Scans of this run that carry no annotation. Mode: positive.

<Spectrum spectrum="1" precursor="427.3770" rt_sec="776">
<mz>113.0697 130.0793 163.0872 195.0893 196.1096 203.0526 203.1237 209.0623 217.0719 237.1265 269.0178 295.1748 302.0688 323.1820 353.1933 379.3466 382.2599 383.2672 395.2162 398.3241 425.2520 427.3805</mz>
<abundance>5 5 7 6 8 5 5 8 6 12 5 10 5 5 6 5 6 5 5 6 8 100</abundance>
</Spectrum>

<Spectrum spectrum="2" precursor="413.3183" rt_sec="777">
<mz>114.0966 121.1141 145.1114 147.0690 189.0359 194.0810 196.0945 225.1266 228.9995 253.1612 275.0928 282.2521 291.0223 291.2080 293.1588 302.1700 320.3581 323.2286 338.2143 345.2483 379.2433 411.2298</mz>
<abundance>30 30 30 34 51 30 30 30 31 36 39 30 35 31 31 47 40 54 31 39 32 100</abundance>
</Spectrum>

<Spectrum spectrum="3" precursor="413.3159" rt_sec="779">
<mz>109.1116 110.0745 137.0643 139.0944 158.1404 181.0959 186.1663 205.0659 223.1151 256.1927 267.1960 269.1462 315.2315 323.1485 327.2672 352.2587 353.3028 354.2047 355.2588 355.3188 357.1781 411.2252</mz>
<abundance>57 63 59 61 63 57 55 59 100 71 73 81 55 55 55 55 61 55 59 93 67 96</abundance>
</Spectrum>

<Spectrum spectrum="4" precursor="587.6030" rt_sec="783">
<mz>122.0705 169.1550 207.1291 233.1438 236.2421 284.1826 293.0768 317.2729 322.2643 357.1695 359.1156 365.2196 374.1675 396.1982 403.2995 421.0655 503.2533 528.4637 543.1509 585.3335 585.5403 587.5995</mz>
<abundance>8 7 7 6 6 6 8 8 7 6 6 8 7 6 10 6 7 6 6 9 14 100</abundance>
</Spectrum>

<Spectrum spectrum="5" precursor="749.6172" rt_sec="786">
<mz>151.0846 186.1135 197.1698 230.2181 235.1145 256.2561 283.0021 321.2745 325.0977 333.3104 342.1768 379.1866 403.3226 423.1971 446.3580 461.4284 595.3234 599.4496 630.2585 654.5051 747.4018 749.6132</mz>
<abundance>6 5 6 6 5 6 6 5 6 7 5 7 5 6 5 5 6 5 5 5 6 100</abundance>
</Spectrum>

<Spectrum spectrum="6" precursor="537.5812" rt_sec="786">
<mz>123.1285 143.1033 153.0632 160.2049 198.1068 213.1401 251.1508 254.2723 261.1065 281.3199 282.3035 283.3096 284.2885 299.3327 300.3341 335.0653 382.3265 423.1613 423.2664 499.2686 520.6097 535.2625</mz>
<abundance>3 4 4 3 4 4 3 5 4 9 100 16 4 25 3 4 5 4 5 3 4 3</abundance>
</Spectrum>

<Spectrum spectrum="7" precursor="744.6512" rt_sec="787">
<mz>109.1135 121.1110 123.1248 142.1424 149.1439 153.1456 175.1657 179.0848 183.0799 197.0968 202.1080 209.0976 211.1139 231.1259 287.0709 293.1455 327.1346 398.1215 535.4197 597.3562 603.5964 741.6910</mz>
<abundance>14 11 9 9 16 9 12 9 19 100 8 12 9 9 8 9 11 8 9 10 13 8</abundance>
</Spectrum>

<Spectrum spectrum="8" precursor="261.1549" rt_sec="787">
<mz>98.0338 107.0563 110.1056 124.1186 125.0956 135.1131 149.1201 179.1183 185.1190 192.1137 197.1723 198.1504 203.1166 207.1169 227.0599 233.2025 259.1486 261.1526</mz>
<abundance>11 8 6 7 10 8 8 5 9 6 5 6 7 9 6 6 6 100</abundance>
</Spectrum>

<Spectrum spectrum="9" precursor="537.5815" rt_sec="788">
<mz>130.0392 177.1036 181.1118 193.0092 201.0421 267.0531 271.2949 281.3175 282.2618 282.3021 283.3134 284.3174 299.0922 299.3271 337.2132 353.0702 377.3690 423.1458 448.3798 455.2958 535.3012 535.3839</mz>
<abundance>4 4 5 4 4 4 6 14 8 100 25 4 4 19 4 4 4 4 4 4 4 6</abundance>
</Spectrum>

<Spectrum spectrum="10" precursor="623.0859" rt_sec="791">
<mz>274.9615 287.9740 289.9674 290.9492 292.9504 331.9892 349.9947 351.9848 392.0093 394.0134 395.0189 414.0145 416.0072 416.9816 417.0204 456.0263 476.0400 478.0326 540.0577 558.0743 559.1012 623.0900</mz>
<abundance>8 5 7 5 8 9 6 8 6 13 6 14 6 6 6 17 14 37 81 27 5 100</abundance>
</Spectrum>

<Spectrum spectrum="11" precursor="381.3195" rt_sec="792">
<mz>112.0844 124.0868 126.1036 152.1145 180.1255 182.1369 208.1211 224.1381 225.1818 233.1459 234.1287 263.1728 279.2104 291.1956 301.1501 308.2270 336.2592 337.2643 338.2392 338.2677 379.2016 381.3180</mz>
<abundance>18 9 19 10 16 13 11 9 24 9 30 10 10 100 9 9 75 9 9 12 10 68</abundance>
</Spectrum>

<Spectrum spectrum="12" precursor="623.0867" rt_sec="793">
<mz>269.9662 287.9721 288.9539 299.0969 331.9813 349.9973 351.9931 352.9830 353.2191 353.9839 394.0060 414.0118 416.0090 456.0341 458.0149 476.0422 478.0328 540.0542 541.0544 558.0685 620.6630 623.0886</mz>
<abundance>13 10 6 6 10 7 11 8 5 10 17 8 19 8 6 15 27 95 6 26 6 100</abundance>
</Spectrum>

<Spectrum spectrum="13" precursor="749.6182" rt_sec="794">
<mz>101.0724 140.0578 172.0773 191.1670 197.1029 247.0392 249.0073 261.1211 263.1324 284.2010 300.0900 314.2204 327.2614 389.3612 437.0579 481.3061 608.3986 659.3148 669.4838 681.3169 747.4322 749.6143</mz>
<abundance>5 3 3 4 16 3 3 3 3 4 3 4 3 3 3 4 3 3 3 3 5 100</abundance>
</Spectrum>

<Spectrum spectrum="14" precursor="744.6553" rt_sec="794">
<mz>107.0940 109.1082 135.1305 147.1295 149.1453 151.1698 171.0747 177.1810 189.1773 197.0987 198.1015 199.1024 203.0876 217.1024 219.1205 221.1024 223.1205 233.1528 235.1176 237.1406 263.1527 275.1463</mz>
<abundance>8 7 10 8 12 5 7 11 5 100 16 5 7 7 6 6 8 5 9 6 12 6</abundance>
</Spectrum>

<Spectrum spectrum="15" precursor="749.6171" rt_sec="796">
<mz>119.0953 121.1153 175.0819 197.1021 227.1007 227.1593 229.0325 231.2758 235.1152 245.2494 253.1314 264.1790 284.1236 373.2593 473.4498 657.3091 686.6701 689.4483 692.4322 747.0899 747.5684 749.6158</mz>
<abundance>7 3 3 7 3 3 3 3 3 3 3 3 3 3 3 3 3 3 3 3 4 100</abundance>
</Spectrum>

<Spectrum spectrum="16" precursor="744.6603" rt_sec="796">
<mz>95.0936 107.0955 109.1128 110.1158 119.0952 121.1105 137.1383 149.1452 181.1016 182.0988 197.0992 201.1760 207.1185 211.1165 221.0991 246.1500 271.1523 287.1851 303.2235 337.3219 488.8546 741.5551</mz>
<abundance>6 9 9 5 6 15 7 11 18 5 100 6 6 7 6 6 8 6 6 6 7 8</abundance>
</Spectrum>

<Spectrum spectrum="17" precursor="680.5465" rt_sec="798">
<mz>125.1375 172.1324 173.1103 197.0940 323.1299 335.1754 439.2467 493.2919 495.3120 496.3186 551.3771 552.3842 553.3777 591.3327 607.4421 608.4378 609.4568 663.5093 664.5138 678.5136 678.9565 680.5446</mz>
<abundance>6 6 4 8 5 5 28 5 100 32 70 31 15 6 46 32 5 34 33 6 4 8</abundance>
</Spectrum>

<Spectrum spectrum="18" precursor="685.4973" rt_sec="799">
<mz>99.1249 123.0576 131.0247 137.0654 175.1253 223.0875 225.0650 269.0299 279.0037 301.1443 309.3183 323.7925 331.1953 440.2628 496.3127 497.3200 552.3816 553.3925 609.4570 666.5226 672.8095 685.4985</mz>
<abundance>1 1 1 1 1 1 2 1 1 1 1 1 1 2 3 2 1 3 1 1 1 100</abundance>
</Spectrum>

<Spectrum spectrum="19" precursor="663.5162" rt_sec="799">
<mz>110.1141 117.0858 166.0806 307.1391 309.1971 317.0042 343.1022 345.1036 363.2087 383.1716 439.2419 440.2520 455.2744 495.3089 496.3094 550.7763 551.3779 552.3890 607.4470 608.4452 661.5361 661.6618</mz>
<abundance>9 8 8 7 9 8 7 7 9 23 35 12 7 100 34 7 96 25 51 38 8 8</abundance>
</Spectrum>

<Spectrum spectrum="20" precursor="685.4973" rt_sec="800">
<mz>217.1250 230.0505 357.1068 415.2417 495.2974 496.3097 497.3166 552.3770 553.3837 608.4518 609.4412 665.5182 666.5204 685.4979</mz>
<abundance>1 1 1 1 1 2 1 1 1 1 1 1 1 100</abundance>
</Spectrum>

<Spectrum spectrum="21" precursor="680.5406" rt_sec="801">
<mz>363.2089 383.1813 384.1874 439.2454 440.2437 495.3094 496.3156 497.3113 551.3771 552.3839 553.3807 607.4446 608.4500 609.4506 663.5164 664.5178 665.5057 677.5113</mz>
<abundance>2 3 2 23 6 100 31 7 89 37 6 74 31 8 50 24 5 2</abundance>
</Spectrum>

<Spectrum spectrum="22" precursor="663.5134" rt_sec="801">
<mz>123.0870 175.1449 194.1055 197.1099 213.0894 301.1353 351.2078 383.1717 384.1790 439.2449 440.2362 495.2090 495.3125 496.3199 497.3185 551.3803 552.3822 553.3832 607.4457 608.4418 661.5657 663.5151</mz>
<abundance>3 3 3 3 3 5 3 10 4 25 9 4 100 24 4 53 24 6 32 9 3 7</abundance>
</Spectrum>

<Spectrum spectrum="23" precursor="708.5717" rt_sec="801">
<mz>307.1439 325.0977 364.2170 383.1762 397.1025 425.2138 439.2441 440.2533 495.3119 496.3159 551.3786 551.5084 552.3763 553.3799 571.5197 607.4465 608.4471 650.4987 653.6115 663.5139 664.5173 708.5814</mz>
<abundance>6 6 6 10 6 6 21 11 74 30 100 6 38 15 6 94 27 7 6 61 27 6</abundance>
</Spectrum>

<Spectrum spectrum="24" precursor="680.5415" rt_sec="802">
<mz>383.1704 439.2420 440.2511 441.2605 495.3094 496.3151 497.3161 551.3763 552.3796 553.3842 607.4452 608.4481 609.4500 663.5152 664.5177 665.5237</mz>
<abundance>4 26 6 3 94 35 5 100 42 9 67 24 9 46 17 4</abundance>
</Spectrum>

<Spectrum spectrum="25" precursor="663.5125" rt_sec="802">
<mz>123.0494 169.0715 175.1418 327.1082 363.1935 383.1732 384.1822 439.2424 440.2512 441.2453 495.3118 496.3138 497.3199 551.3787 552.3833 553.3860 607.4449 607.5129 608.4398 609.4542 661.5114 663.5133</mz>
<abundance>2 2 2 2 2 8 4 35 12 2 100 44 6 60 26 7 32 2 11 4 3 10</abundance>
</Spectrum>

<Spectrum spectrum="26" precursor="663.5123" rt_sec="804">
<mz>307.1404 363.2028 383.1767 439.2403 439.2938 440.2493 441.2471 495.3090 496.3153 497.3188 551.3735 552.3754 553.3876 607.4480 608.4476 609.4699 661.5024 663.5162</mz>
<abundance>3 3 8 34 4 11 2 100 33 4 50 19 3 28 14 3 3 9</abundance>
</Spectrum>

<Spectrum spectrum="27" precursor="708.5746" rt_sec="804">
<mz>131.1025 179.0900 345.0476 367.2459 423.1763 439.2333 440.2563 441.2425 495.3098 496.3131 497.3125 551.3754 552.3818 553.3835 607.4482 608.4498 609.4529 663.5128 664.5167 665.5116 666.5071 708.5648</mz>
<abundance>4 5 4 4 5 16 5 6 94 39 8 100 27 8 92 40 11 72 39 8 4 13</abundance>
</Spectrum>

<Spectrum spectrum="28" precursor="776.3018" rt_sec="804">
<mz>167.0697 223.0849 224.0854 225.0649 281.0783 285.0370 286.0396 297.1082 299.0881 300.0881 341.0498 355.1015 356.1026 357.1012 359.0616 360.0631 361.0599 371.1376 373.1207 429.1262 430.1282 445.1552</mz>
<abundance>15 40 8 15 10 28 7 13 59 13 14 100 30 15 41 17 9 28 15 22 8 8</abundance>
</Spectrum>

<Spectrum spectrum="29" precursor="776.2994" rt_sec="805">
<mz>167.0701 223.0834 224.0827 225.0622 285.0350 286.0353 297.1054 299.0887 300.0909 301.0854 341.0462 355.1012 356.1027 357.0994 359.0587 360.0624 361.0640 371.1340 372.1362 373.1205 415.0795 429.1281</mz>
<abundance>9 44 7 14 25 7 8 62 12 9 14 100 34 22 45 19 9 36 9 9 8 18</abundance>
</Spectrum>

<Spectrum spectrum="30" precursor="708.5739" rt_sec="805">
<mz>138.0767 348.1467 364.1094 367.2743 383.1710 439.2538 440.2557 495.3088 496.3102 551.3772 552.2559 552.3856 553.3969 607.4438 608.4513 609.4467 663.5146 664.5239 665.5085 706.4252 706.4742 708.5748</mz>
<abundance>4 4 5 4 9 15 10 96 28 100 3 44 10 87 35 10 66 19 7 4 4 9</abundance>
</Spectrum>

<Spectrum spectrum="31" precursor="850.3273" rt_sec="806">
<mz>149.0567 223.0850 225.0663 285.0299 297.1077 299.0896 301.0793 303.0497 341.0487 355.1008 356.1007 357.1036 358.1002 359.0546 360.0628 371.1372 372.1334 373.1146 373.1381 415.0691 429.1238 430.1327</mz>
<abundance>12 14 9 9 11 46 9 9 20 100 36 12 10 33 18 44 11 9 10 9 11 8</abundance>
</Spectrum>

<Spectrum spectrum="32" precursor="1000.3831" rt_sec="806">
<mz>167.0700 223.0826 225.0615 285.0372 299.0913 300.0905 301.0818 341.0520 355.1037 356.1053 357.0967 359.0613 360.0569 361.0535 371.1314 372.1426 373.1283 429.1305 430.1344 431.1302 445.1603 447.1617</mz>
<abundance>12 19 9 14 35 16 9 14 100 44 18 47 18 18 44 23 17 41 16 10 19 10</abundance>
</Spectrum>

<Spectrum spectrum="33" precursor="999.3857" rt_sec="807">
<mz>167.0697 223.0833 239.1196 285.0347 286.0301 299.0908 300.0902 355.1016 356.1020 357.0972 359.0629 360.0613 361.0564 371.1355 372.1349 373.1108 429.1294 430.1250 431.1211 445.1590 446.1611 447.1484</mz>
<abundance>11 15 7 10 8 30 7 100 39 20 27 16 14 43 11 10 30 16 13 25 9 9</abundance>
</Spectrum>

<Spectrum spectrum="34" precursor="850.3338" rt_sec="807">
<mz>223.0829 224.0853 225.0638 239.1174 285.0321 299.0879 301.0856 303.0450 355.1006 355.1638 356.1017 357.1086 359.0630 361.0659 371.1306 372.1255 373.1284 415.0615 429.1205 430.1219 431.1255 445.1547</mz>
<abundance>30 15 12 23 40 69 17 11 100 13 41 21 63 12 79 13 21 12 43 36 13 19</abundance>
</Spectrum>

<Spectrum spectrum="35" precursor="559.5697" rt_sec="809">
<mz>112.9306 117.1001 126.1473 227.1385 247.1200 251.1446 255.2579 275.0917 281.1145 320.1809 369.1917 371.1978 375.2322 382.3301 389.3387 403.2458 404.1748 417.3803 484.3676 498.2866 556.5038 559.5700</mz>
<abundance>5 7 8 7 6 7 8 9 5 5 6 8 7 6 6 8 6 7 8 7 6 100</abundance>
</Spectrum>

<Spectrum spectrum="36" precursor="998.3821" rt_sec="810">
<mz>223.0844 225.0633 239.1159 281.0782 285.0423 299.0884 303.0515 341.0467 355.1008 356.1036 357.1007 359.0606 360.0573 361.0540 371.1332 373.1334 429.1272 430.1259 431.1270 445.1602 447.1537 503.1551</mz>
<abundance>25 11 21 8 10 33 8 13 100 35 26 45 13 9 56 22 22 19 9 15 13 14</abundance>
</Spectrum>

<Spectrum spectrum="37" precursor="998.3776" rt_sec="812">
<mz>167.0703 225.0622 239.1169 281.0698 285.0365 297.1046 299.0873 300.0854 355.1035 356.0984 357.0994 359.0609 360.0618 371.1363 372.1344 373.1223 415.0697 429.1339 430.1218 431.1315 445.1600 447.1482</mz>
<abundance>8 16 10 10 11 15 37 19 100 31 13 52 14 48 33 13 10 35 12 9 17 10</abundance>
</Spectrum>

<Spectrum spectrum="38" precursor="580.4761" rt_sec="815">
<mz>130.1306 155.1103 168.1676 176.0746 193.0658 218.1467 246.0801 277.1640 282.2989 291.1215 299.2242 306.1766 325.0935 346.1265 380.2681 381.2840 392.1297 491.0916 512.9875 525.4424 533.2535 580.4714</mz>
<abundance>9 6 6 6 6 6 6 6 6 7 30 6 6 8 14 6 6 6 6 11 6 100</abundance>
</Spectrum>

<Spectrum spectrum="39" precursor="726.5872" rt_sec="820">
<mz>109.1086 117.0984 161.1444 163.1600 175.1474 193.2126 233.1948 247.0412 263.1546 275.1892 307.1030 311.1728 339.0698 371.2633 463.0828 507.3756 541.0435 545.4270 603.4509 685.5077 686.5006 687.5054</mz>
<abundance>54 57 37 36 60 38 61 77 40 37 35 45 38 36 43 41 35 35 48 100 45 56</abundance>
</Spectrum>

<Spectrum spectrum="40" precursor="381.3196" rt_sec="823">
<mz>126.1046 151.1268 178.1010 207.1349 216.0714 223.1184 234.1361 236.1522 237.1357 248.0373 263.1513 264.0919 264.1839 291.1973 292.1975 293.2055 301.1392 309.2108 336.2595 337.2621 343.2629 381.3214</mz>
<abundance>21 6 7 6 6 6 16 15 6 6 8 6 8 53 11 6 7 7 40 19 6 100</abundance>
</Spectrum>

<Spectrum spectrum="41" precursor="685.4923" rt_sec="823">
<mz>167.0725 221.1059 225.0641 239.1143 240.1126 285.0324 299.0894 300.0900 341.0475 342.0503 343.0462 355.0984 356.1068 357.1041 359.0587 360.0598 361.0525 429.1300 430.1307 431.1181 475.0427 685.4916</mz>
<abundance>18 8 22 34 7 9 12 7 8 8 8 19 8 9 28 21 11 18 13 9 8 100</abundance>
</Spectrum>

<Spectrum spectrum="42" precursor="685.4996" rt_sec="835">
<mz>134.0247 167.0699 181.0059 216.9362 235.0470 244.1639 248.0174 251.1550 300.0878 343.1954 355.0579 359.0756 360.0539 402.9997 429.1279 443.3824 511.3437 546.5225 597.5184 683.4536 683.6209 685.4938</mz>
<abundance>6 8 7 6 7 6 9 6 8 6 6 11 14 6 11 6 8 6 6 16 9 100</abundance>
</Spectrum>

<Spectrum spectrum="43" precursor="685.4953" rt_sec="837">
<mz>149.0602 176.0867 183.0757 197.0348 227.1026 237.1293 239.1161 248.0119 263.9880 277.0896 342.0582 345.1910 355.1046 359.0618 425.0937 433.1414 487.9254 514.9796 609.4615 615.5885 616.5952 685.4946</mz>
<abundance>6 7 7 6 6 7 7 11 6 6 8 6 9 18 7 7 6 6 6 12 16 100</abundance>
</Spectrum>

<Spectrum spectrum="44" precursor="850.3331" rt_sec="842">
<mz>167.0678 175.0456 216.9427 223.0856 225.0647 226.9719 248.0036 281.0764 285.0404 299.0891 300.0842 355.1027 356.1057 357.0954 359.0581 361.0591 371.1315 373.1230 429.1400 430.1295 431.1183 445.1577</mz>
<abundance>9 10 12 19 16 11 11 12 20 24 11 100 28 27 24 8 26 17 14 9 11 8</abundance>
</Spectrum>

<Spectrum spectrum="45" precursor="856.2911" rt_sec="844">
<mz>216.9417 223.0814 224.0882 226.9681 248.0156 286.0353 299.0891 301.0786 302.0976 355.1071 357.0998 359.0602 361.0630 362.0582 367.0276 371.1465 373.1340 445.8524 558.3400 635.0056 653.0764 856.2803</mz>
<abundance>9 9 7 8 11 8 10 9 9 8 14 13 10 8 8 10 9 7 7 7 8 100</abundance>
</Spectrum>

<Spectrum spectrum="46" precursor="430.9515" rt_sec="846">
<mz>137.0805 158.9789 159.9797 161.0353 172.0476 172.9919 185.0641 208.9956 212.9993 222.0340 226.9705 227.0614 228.9791 235.0761 237.1301 249.1831 313.3088 365.0291 365.1660 387.2215 429.3278 429.3547</mz>
<abundance>8 100 8 11 7 8 6 8 7 11 51 8 7 8 7 7 8 6 7 13 8 13</abundance>
</Spectrum>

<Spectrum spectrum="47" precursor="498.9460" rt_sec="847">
<mz>158.9786 161.0320 170.0031 175.0115 175.0538 195.0834 222.0290 222.1183 226.9698 235.0152 248.0159 249.0120 250.0189 308.0370 319.0068 323.1854 357.2515 362.1042 367.2145 371.1649 402.3359 497.4219</mz>
<abundance>100 9 5 7 7 8 13 6 66 7 38 7 5 5 5 6 6 5 6 6 7 11</abundance>
</Spectrum>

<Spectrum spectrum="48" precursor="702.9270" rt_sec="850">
<mz>158.9796 216.9470 226.9715 227.9825 294.9681 362.9555 363.9609 430.9504</mz>
<abundance>25 2 100 3 6 12 2 8</abundance>
</Spectrum>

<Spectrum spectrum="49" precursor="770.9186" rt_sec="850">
<mz>158.9773 226.9719 227.9752 294.9661 362.9635 430.9504 431.9596 498.9403</mz>
<abundance>17 100 3 5 20 12 2 2</abundance>
</Spectrum>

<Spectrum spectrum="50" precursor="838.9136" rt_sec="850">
<mz>158.9795 226.9724 227.9733 228.9795 294.9655 362.9604 430.9553 498.9418 566.9485 634.9258</mz>
<abundance>13 100 3 2 12 43 28 7 4 2</abundance>
</Spectrum>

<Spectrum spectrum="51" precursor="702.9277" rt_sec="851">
<mz>158.9777 226.9717 227.9737 228.9744 294.9657 362.9591 430.9586</mz>
<abundance>26 100 2 2 7 11 7</abundance>
</Spectrum>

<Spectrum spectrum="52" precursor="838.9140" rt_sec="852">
<mz>158.9770 226.9723 227.9741 294.9678 362.9610 363.9605 430.9540 431.9565 498.9493 566.9431</mz>
<abundance>12 100 5 9 33 2 38 2 7 5</abundance>
</Spectrum>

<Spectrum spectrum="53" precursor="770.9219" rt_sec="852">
<mz>158.9772 226.9713 227.9753 294.9647 362.9600 430.9547 498.9462</mz>
<abundance>14 100 3 7 24 16 3</abundance>
</Spectrum>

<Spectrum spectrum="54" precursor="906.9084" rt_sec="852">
<mz>158.9800 226.9719 227.9775 294.9670 362.9596 363.9670 364.9727 430.9523 431.9550 498.9480 499.9476 566.9353 634.9379 702.9296 770.9211</mz>
<abundance>12 100 3 13 56 3 3 49 4 21 2 13 5 4 2</abundance>
</Spectrum>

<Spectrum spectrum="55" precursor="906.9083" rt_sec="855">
<mz>158.9808 174.9574 216.9431 226.9715 232.9784 242.9469 294.9675 327.2278 336.9635 362.9611 363.9597 364.9619 420.9214 430.9534 480.6599 498.9464 501.0457 566.9364 603.0286 634.9291 708.5284 864.2391</mz>
<abundance>11 6 10 100 4 4 18 5 5 48 6 9 6 43 4 15 5 6 4 4 6 4</abundance>
</Spectrum>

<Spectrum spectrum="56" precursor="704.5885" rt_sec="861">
<mz>97.1146 103.1297 109.1071 120.1316 121.1100 135.1253 189.1040 237.2390 294.2945 311.2880 314.1284 325.3030 379.1962 394.2012 468.1209 561.5333 563.5545 564.5087 564.5540 565.5571 566.5657 702.3791</mz>
<abundance>7 3 5 5 8 8 5 4 4 4 4 5 3 4 4 8 100 5 44 16 6 3</abundance>
</Spectrum>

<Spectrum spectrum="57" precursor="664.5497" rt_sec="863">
<mz>109.1122 159.1016 184.0948 211.1600 211.2249 239.2670 254.2659 285.2630 287.0514 312.1551 313.2954 328.2182 331.1488 334.2062 342.2224 344.2048 363.7494 394.2207 523.5157 524.5286 621.3184 622.0876</mz>
<abundance>7 5 5 5 9 12 8 8 5 5 10 5 5 8 6 5 5 5 100 51 5 8</abundance>
</Spectrum>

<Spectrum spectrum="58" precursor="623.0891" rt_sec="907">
<mz>269.9597 287.9749 289.9716 291.9648 329.9900 331.9845 351.9936 353.9904 374.0004 394.0072 414.0139 416.0115 456.0296 458.0219 476.0408 478.0341 479.0291 540.0552 541.0576 558.0683 559.0667 623.0895</mz>
<abundance>4 5 7 5 5 8 6 6 4 22 12 13 18 5 19 34 5 83 10 27 4 100</abundance>
</Spectrum>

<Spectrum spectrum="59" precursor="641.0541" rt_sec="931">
<mz>102.0661 112.0587 120.0902 141.1135 189.1034 205.0988 260.1827 295.2010 325.1154 359.2386 364.1430 386.7384 445.7825 463.7009 465.7561 488.7379 561.3004 575.2231 575.3243 596.6154 602.0781 628.8299</mz>
<abundance>42 42 55 41 100 40 40 38 38 44 38 43 44 41 45 43 45 48 54 46 40 51</abundance>
</Spectrum>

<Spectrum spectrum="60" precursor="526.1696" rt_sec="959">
<mz>120.0775 146.1605 152.0703 153.0741 162.1210 176.0700 180.1225 192.1137 194.0843 230.0852 259.1416 260.1016 278.1142 296.1306 304.1914 314.1325 315.1313 397.8202 436.1483 436.2524 438.4333 498.2613</mz>
<abundance>11 10 100 16 10 29 13 14 57 11 11 15 20 18 10 58 10 11 10 10 10 12</abundance>
</Spectrum>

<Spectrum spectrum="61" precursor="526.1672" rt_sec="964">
<mz>135.0433 136.0461 152.0449 152.0703 153.0734 164.0689 167.0969 176.0746 194.0826 195.0923 204.0681 232.1031 278.1124 279.1130 296.1233 314.1383 315.1378 354.6665 431.9537 489.0514 504.2587 506.2099</mz>
<abundance>3 4 3 100 8 7 5 9 33 4 3 4 13 4 10 51 8 3 3 3 4 3</abundance>
</Spectrum>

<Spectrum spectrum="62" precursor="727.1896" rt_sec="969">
<mz>152.0697 152.1118 153.0706 171.0815 174.0551 241.1484 323.1247 341.1288 353.2231 364.0987 456.2112 484.5616 494.2568 513.7637 568.0270 573.2859 579.0944 595.2235 622.0762 622.0941 662.2747 673.0200</mz>
<abundance>100 9 12 5 5 6 5 6 5 33 5 6 8 6 5 6 7 5 5 7 5 5</abundance>
</Spectrum>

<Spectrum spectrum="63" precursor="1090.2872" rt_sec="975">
<mz>152.0699 314.1459 364.0970 365.1086 366.1102 386.0863 410.0685 619.9877 622.0640 642.3784 676.9109 693.1940 718.5182 724.2939 727.1936 728.1878 729.2095 730.0915 850.6155 873.6670 894.4260 1024.5200</mz>
<abundance>46 5 100 7 5 14 7 6 4 4 4 5 4 4 23 9 7 5 4 6 5 6</abundance>
</Spectrum>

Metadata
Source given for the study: Colostethus panamansis
MS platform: maXis
Study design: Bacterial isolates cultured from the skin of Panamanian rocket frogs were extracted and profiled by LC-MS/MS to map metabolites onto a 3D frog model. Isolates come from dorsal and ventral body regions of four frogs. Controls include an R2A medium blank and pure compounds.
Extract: ethyl acetate
Setting: dorsal skin
Medium: R2A broth
Study: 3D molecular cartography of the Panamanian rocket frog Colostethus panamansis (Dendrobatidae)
